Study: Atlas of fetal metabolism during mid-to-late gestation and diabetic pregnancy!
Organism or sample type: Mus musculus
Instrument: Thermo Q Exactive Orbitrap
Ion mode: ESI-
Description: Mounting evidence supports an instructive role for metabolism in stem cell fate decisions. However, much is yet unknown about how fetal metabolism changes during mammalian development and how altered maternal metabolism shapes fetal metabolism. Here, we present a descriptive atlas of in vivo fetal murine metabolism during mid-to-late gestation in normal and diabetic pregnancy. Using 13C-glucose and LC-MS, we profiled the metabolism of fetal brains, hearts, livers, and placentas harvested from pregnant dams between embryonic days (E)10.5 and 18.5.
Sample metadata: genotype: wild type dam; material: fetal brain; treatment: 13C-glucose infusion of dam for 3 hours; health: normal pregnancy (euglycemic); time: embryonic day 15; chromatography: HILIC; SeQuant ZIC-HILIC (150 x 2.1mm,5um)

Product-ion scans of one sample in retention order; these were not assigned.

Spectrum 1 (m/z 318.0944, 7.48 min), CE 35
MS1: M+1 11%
171.0048 100
78.9574 47
124.9993 37
197.0204 27
152.9942 26
60.9916 23
182.0573 12
226.0474 11
96.9679 8
126.0017 8

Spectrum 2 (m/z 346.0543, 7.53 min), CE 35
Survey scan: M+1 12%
78.9575 100
96.9680 34
134.0455 14
150.9787 5
346.0545 4

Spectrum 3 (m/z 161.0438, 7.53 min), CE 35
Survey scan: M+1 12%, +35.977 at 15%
124.0058 100
101.0502 29
96.9645 10
152.9697 9
59.0398 9
100.0468 8
103.0020 8
58.0364 7
59.0123 7
103.0296 7

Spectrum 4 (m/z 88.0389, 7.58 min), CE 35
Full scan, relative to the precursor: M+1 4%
88.0388 100
61.9235 1

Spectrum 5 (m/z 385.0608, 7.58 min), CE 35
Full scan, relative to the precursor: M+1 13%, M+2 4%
87.0072 100
129.0177 59
147.0283 47
191.0182 30
57.0331 24
175.0233 18
111.0072 14
85.0279 14
101.0228 14
115.0020 11

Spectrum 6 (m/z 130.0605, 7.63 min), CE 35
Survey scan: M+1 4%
88.0388 100
114.0181 6
113.0340 4

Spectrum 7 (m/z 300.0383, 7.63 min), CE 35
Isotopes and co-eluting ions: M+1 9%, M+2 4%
124.0058 100
175.0233 24
115.0021 17
79.9557 5
71.0123 4

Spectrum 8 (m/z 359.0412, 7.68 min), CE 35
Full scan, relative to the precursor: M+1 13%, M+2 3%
201.0198 100
139.0021 21
95.0123 19
175.0233 16
83.0122 12
157.0127 8
115.0021 7
113.0229 6
139.0185 5
111.0072 5

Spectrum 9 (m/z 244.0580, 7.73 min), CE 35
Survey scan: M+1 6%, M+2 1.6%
78.9575 100
96.9680 67
60.9916 60
95.9602 29
122.9836 24
152.0104 19
138.9784 3

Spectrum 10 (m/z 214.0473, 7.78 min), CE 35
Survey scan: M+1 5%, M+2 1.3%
140.0102 100
78.9575 63
214.0474 38
152.9943 22

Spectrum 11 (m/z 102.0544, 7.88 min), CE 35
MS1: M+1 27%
102.0544 100
84.0439 8
59.0123 2
57.0331 2
73.0279 1

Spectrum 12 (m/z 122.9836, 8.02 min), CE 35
78.9575 100
122.9837 6
79.9557 6

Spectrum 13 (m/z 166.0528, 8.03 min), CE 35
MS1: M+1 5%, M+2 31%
166.0527 100
79.9557 39
124.0058 22
68.9942 15
80.9636 3
78.9575 2
95.9601 2
149.0011 1

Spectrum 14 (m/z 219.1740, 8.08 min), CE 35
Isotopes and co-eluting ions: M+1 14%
219.1742 100
219.1388 1
219.0889 1
219.2198 1
219.2713 1

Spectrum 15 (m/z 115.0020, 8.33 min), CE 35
71.0123 100
70.0559 19
115.0026 13
68.9944 10
71.0488 9
74.0234 9
59.0123 7
86.0506 6
72.0158 5
87.9166 3

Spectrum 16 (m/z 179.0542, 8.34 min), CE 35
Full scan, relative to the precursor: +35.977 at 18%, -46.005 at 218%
108.9325 100
179.0544 93
90.0457 90
90.9219 64
87.0071 62
161.0448 48
135.8815 47
60.0350 46
91.0488 43
71.0122 40

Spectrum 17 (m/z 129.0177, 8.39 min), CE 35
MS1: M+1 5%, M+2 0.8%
88.0388 100
115.0021 27
71.0123 11
114.0180 6

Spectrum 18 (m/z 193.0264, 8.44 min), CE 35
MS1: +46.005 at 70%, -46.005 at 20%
75.0072 100
78.9573 56
115.0489 38
129.0177 34
124.0058 32
71.0123 20
176.8940 17
152.0009 15
89.0227 14
106.9788 13

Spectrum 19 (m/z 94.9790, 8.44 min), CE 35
76.9684 100
94.9790 56

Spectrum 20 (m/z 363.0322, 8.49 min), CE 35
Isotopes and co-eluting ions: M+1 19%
87.0072 100
129.0176 28
78.9574 26
171.0051 26
147.0285 17
57.0331 16
101.0227 14
111.0073 10
85.0278 8
71.0123 6

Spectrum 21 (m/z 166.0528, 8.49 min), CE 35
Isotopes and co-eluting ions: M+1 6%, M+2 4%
166.0528 100
79.9557 36
68.9942 14
122.0233 7
80.9635 3
94.0283 2
124.0057 1
78.9574 1

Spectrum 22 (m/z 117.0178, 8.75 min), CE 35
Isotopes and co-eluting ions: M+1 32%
73.0279 100
117.0178 23
74.0313 11
99.0071 9

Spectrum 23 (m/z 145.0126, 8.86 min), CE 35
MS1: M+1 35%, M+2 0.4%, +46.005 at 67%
101.0228 100
102.0261 16
73.0279 15
145.0125 10
57.0331 8
102.0544 7
56.9942 4
128.0337 4

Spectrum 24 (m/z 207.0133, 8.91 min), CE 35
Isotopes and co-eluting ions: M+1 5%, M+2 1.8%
135.0283 100
75.0072 36
89.0229 8
117.0177 3

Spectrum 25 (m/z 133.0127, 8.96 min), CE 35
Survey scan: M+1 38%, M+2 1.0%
115.0021 100
71.0123 43
133.0126 38
116.0054 23
72.9915 9
89.0228 8
72.0156 6

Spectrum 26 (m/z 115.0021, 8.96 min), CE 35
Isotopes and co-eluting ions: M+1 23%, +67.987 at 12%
71.0123 100
115.0023 11
72.0156 9
71.0487 6
68.9942 5
70.0556 5

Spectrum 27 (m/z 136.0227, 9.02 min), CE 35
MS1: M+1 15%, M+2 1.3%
118.0121 100
136.0226 39
73.0190 26
74.0224 15
119.0154 8
78.9575 7
109.9404 6
74.9983 5
73.9949 5
91.0295 4

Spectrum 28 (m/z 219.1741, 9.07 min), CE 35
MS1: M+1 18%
219.1743 100
78.9574 2
99.0069 1

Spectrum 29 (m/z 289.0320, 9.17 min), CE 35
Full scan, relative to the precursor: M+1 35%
96.9680 100
78.9575 20
87.0072 8
198.9995 5
138.9784 5

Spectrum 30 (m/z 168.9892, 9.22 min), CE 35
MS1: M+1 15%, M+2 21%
78.9575 100
96.9680 29
168.9894 3

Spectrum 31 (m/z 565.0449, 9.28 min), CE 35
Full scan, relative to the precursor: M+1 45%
78.9575 100
96.9680 62
323.0276 53
241.0108 24
158.9239 18
272.9560 17
211.0002 17
280.0218 11
111.0184 10
384.9825 9

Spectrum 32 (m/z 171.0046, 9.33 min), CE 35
78.9575 100
96.9585 31
96.9679 25
127.0751 9

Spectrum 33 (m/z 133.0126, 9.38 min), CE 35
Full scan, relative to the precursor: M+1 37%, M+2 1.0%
115.0021 100
71.0123 41
133.0126 39
116.0055 22
72.9916 9
72.0156 7
89.0229 6

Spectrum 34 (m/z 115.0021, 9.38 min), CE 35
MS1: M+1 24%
71.0123 100
115.0020 13
72.0156 10
68.9942 5
71.0485 4

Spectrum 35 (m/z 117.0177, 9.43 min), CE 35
73.0279 100
60.9916 83
72.9682 35
73.0191 21
117.0177 19
74.0231 16
72.0154 14
59.0122 11
72.0075 11
74.9925 8

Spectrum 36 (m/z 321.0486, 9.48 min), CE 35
96.9680 100
78.9577 40
205.0516 22
96.9732 16

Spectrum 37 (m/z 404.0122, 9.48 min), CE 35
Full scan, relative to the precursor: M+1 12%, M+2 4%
124.0057 100
152.0007 89
195.9907 11
79.9556 6
106.9792 4

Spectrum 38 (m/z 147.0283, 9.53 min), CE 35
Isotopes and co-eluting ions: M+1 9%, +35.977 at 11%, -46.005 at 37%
147.0280 100
85.0278 66
87.0071 57
59.0123 37
103.0578 35
75.0070 30
129.0363 23
129.0177 21
78.9574 19
68.9939 18

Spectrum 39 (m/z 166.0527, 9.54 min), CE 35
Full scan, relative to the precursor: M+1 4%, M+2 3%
166.0527 100
79.9557 35
68.9942 16
80.9636 3
122.0315 1

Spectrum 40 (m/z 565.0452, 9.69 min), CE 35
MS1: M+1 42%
78.9574 100
96.9680 65
323.0277 53
272.9558 21
241.0106 20
158.9238 20
211.0004 14
111.0181 11
384.9832 10
320.9771 7

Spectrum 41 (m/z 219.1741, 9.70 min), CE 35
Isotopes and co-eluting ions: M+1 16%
219.1743 100
78.9575 1

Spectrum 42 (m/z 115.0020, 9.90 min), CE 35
71.0123 100
71.0488 13
115.0022 12
68.9943 11
59.0124 7
72.0155 4
50.0234 3

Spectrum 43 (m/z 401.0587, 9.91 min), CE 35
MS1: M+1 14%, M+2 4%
128.0336 100
96.0075 53
182.0443 26
146.0443 25
285.0717 21
155.0447 16
96.9584 14
226.0345 12
58.0283 6
96.9913 3

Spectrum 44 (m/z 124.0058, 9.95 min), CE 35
124.0058 100
79.9558 30
91.0538 6
52.0401 6
80.0440 6

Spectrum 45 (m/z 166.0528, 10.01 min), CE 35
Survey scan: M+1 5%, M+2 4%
166.0527 100
79.9557 33
68.9942 15
80.9636 3
122.0312 2
122.9662 1

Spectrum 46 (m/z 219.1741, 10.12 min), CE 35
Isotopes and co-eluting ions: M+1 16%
219.1742 100
219.2593 1
219.2111 1
219.0789 1
219.1015 1

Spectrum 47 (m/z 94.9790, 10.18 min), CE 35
76.9684 100
94.9790 65

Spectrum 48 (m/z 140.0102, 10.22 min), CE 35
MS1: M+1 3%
78.9574 100
140.0101 8
74.9922 4
122.9051 4

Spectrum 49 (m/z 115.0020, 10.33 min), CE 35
71.0123 100
68.9942 12
115.0024 10
71.0485 8
59.0125 6
69.0282 4
59.9357 3

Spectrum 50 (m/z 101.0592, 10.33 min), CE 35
56.9943 100
101.0591 80
60.9916 54
99.0410 5

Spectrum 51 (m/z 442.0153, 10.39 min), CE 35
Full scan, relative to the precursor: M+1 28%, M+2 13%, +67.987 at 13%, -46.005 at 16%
78.9574 100
158.9238 81
150.0406 70
96.9585 16
344.0414 11
201.2408 11

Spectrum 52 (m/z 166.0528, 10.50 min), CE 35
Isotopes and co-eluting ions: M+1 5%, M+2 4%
166.0527 100
79.9558 36
68.9942 14
78.9575 11
80.9636 4
122.9659 2

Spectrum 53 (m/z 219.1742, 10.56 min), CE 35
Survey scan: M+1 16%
219.1742 100
96.9583 3
98.9542 1

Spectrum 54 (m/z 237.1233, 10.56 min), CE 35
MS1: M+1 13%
237.1233 100
166.0527 29
78.9574 12
193.1331 12
94.9789 6
96.9582 4
53.0309 2

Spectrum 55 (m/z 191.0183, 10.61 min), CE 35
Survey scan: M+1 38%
111.0072 100
87.0072 49
85.0279 32
112.0106 16
191.0182 7
129.0177 6
88.0105 5
86.0312 4
57.0331 3

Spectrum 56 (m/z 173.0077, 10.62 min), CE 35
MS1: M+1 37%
85.0279 100
111.0072 20
129.0177 14
86.0313 13
154.9460 11
154.9587 5

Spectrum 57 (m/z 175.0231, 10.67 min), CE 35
86.0313 100
87.0347 54
78.9575 37
113.0139 16
112.0106 13
131.0243 12
130.0211 11
156.9252 10
115.0021 7
88.0380 4

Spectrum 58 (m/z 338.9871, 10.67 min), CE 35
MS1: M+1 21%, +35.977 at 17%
241.0108 100
78.9575 52
96.9680 51
96.9584 26
230.1774 8
138.9792 7
208.8266 7
183.7933 7
269.9487 6
75.8808 6

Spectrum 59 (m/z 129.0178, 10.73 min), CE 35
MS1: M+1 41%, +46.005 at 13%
85.0279 100
58.9923 39
68.9942 36
86.0312 21
129.0176 8

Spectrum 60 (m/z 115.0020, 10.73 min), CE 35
71.0123 100
71.0485 9
115.0020 7
68.9942 6
